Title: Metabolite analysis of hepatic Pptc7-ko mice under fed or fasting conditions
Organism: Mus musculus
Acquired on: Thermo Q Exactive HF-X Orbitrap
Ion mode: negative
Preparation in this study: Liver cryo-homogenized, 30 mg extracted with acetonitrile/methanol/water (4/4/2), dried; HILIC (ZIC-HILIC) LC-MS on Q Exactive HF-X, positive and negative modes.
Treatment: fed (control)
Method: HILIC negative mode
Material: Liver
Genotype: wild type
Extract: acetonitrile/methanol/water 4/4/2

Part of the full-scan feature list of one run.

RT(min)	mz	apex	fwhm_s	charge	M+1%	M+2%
6.38	135.9700	3.3e6	20	-	-	-
6.38	489.2769	6.8e5	34	1	30	-
6.38	776.5241	6.1e5	17	-	-	-
6.39	91.0290	1.2e6	5	-	-	-
6.43	192.0693	1.5e6	45	-	-	-
6.43	848.5408	1.1e6	14	-	-	-
6.44	116.9275	2.6e6	13	-	-	-
6.44	724.9875	7.5e5	21	-	-	-
6.44	846.5226	6.9e5	15	-	-	-
6.45	119.9750	2.7e6	6	-	-	-
6.47	844.5111	2.8e6	13	1	50	-
6.47	119.9750	2.5e6	3	-	-	-
6.47	760.4924	2.5e6	12	1	54	-
6.47	752.5236	8.8e5	12	-	-	-
6.47	515.0322	7.7e5	10	-	-	-
6.47	769.5499	6.4e5	16	-	-	-
6.47	849.5447	6.1e5	12	1	39	-
6.48	936.4737	8.6e5	11	1	61	35
6.48	954.5346	7.6e5	10	1	62	-
6.53	119.9750	3.0e6	6	-	-	-
6.55	85.0032	2.1e6	11	-	-	-
6.56	379.2125	6.1e5	50	-	-	-
6.58	736.4922	2.6e6	14	1	52	-
6.58	116.0243	1.8e6	9	-	-	-
6.59	135.9700	2.8e6	4	-	-	-
6.60	91.0291	1.2e6	10	-	-	-
6.61	197.0309	3.4e6	26	-	-	-
6.61	255.0184	3.1e6	158	-	-	-
6.62	820.5111	1.1e6	14	-	-	-
6.62	724.4852	9.3e5	20	-	-	-
6.64	116.9275	2.4e6	4	-	-	-
6.64	98.0237	1.5e6	51	-	-	-
6.67	293.8908	3.8e6	28	-	-	-
6.67	294.9420	7.9e5	25	-	-	-
6.68	119.9750	2.8e6	20	-	-	-
6.68	204.0660	1.2e6	22	1	14	-
6.68	328.9635	8.8e5	29	-	-	-
6.68	235.9207	6.2e5	26	-	-	-
6.69	84.9501	3.6e6	48	-	-	-
6.69	135.9700	3.0e6	13	-	-	-
